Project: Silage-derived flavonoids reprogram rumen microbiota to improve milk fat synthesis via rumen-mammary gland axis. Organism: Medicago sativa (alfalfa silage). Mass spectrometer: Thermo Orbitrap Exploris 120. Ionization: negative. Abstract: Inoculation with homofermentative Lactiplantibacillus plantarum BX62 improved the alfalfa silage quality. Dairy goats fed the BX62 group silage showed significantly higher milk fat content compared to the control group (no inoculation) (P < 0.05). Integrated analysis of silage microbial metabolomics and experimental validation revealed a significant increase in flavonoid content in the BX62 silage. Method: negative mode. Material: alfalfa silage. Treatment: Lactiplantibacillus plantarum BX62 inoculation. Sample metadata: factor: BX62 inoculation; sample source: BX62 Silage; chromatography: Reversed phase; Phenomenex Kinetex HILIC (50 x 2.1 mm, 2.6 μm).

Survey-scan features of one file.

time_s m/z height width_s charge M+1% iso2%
30 243.9669 1.1e6 7 - - -
30 237.0427 1.0e6 2 - - -
30 278.0859 9.7e5 7 - - -
30 307.0335 2.4e6 4 - - -
30 455.0941 1.2e6 3 - - -
30 303.9877 1.0e6 5 - - -
30 284.0975 9.7e5 4 - - -
30 224.0779 1.6e6 4 - - -
30 170.0230 1.5e6 4 - - -
31 159.0655 2.7e6 10 - - -
31 198.0762 1.5e6 4 - - -
31 389.1545 1.3e6 7 - - -
32 156.0658 5.2e6 8 - - -
32 382.0803 1.4e6 5 - - -
32 310.1758 2.3e6 4 1 22 -
33 117.0144 3.4e6 2 - - -
33 74.0244 1.8e6 26 - - -
33 289.0528 1.3e6 8 - - -
34 410.0754 1.0e6 6 - - -
34 342.1291 9.9e5 7 - - -
35 257.0267 2.3e6 4 - - -
35 254.0951 2.2e6 49 - - -
36 89.0203 3.4e6 3 - - -
37 196.0606 1.1e6 3 - - -
37 219.0764 6.2e6 3 1 14 -
37 274.0920 5.4e6 2 1 11 -
37 214.0711 4.3e6 3 1 11 -
37 186.0399 3.5e6 15 - - -
37 268.1290 3.5e6 3 - - -
37 427.2543 2.8e6 2 - - -
37 298.1394 2.5e6 2 - - -
37 181.0973 2.4e6 2 - - -
37 202.0711 2.1e6 3 - - -
37 250.0570 1.7e6 3 - - -
37 286.1759 1.7e6 2 - - -
37 231.1339 1.2e6 2 - - -
37 449.2020 1.1e6 2 - - -
37 189.0760 1.0e6 7 - - -
37 532.1744 1.0e6 2 - - -
37 282.1447 9.8e5 2 - - -
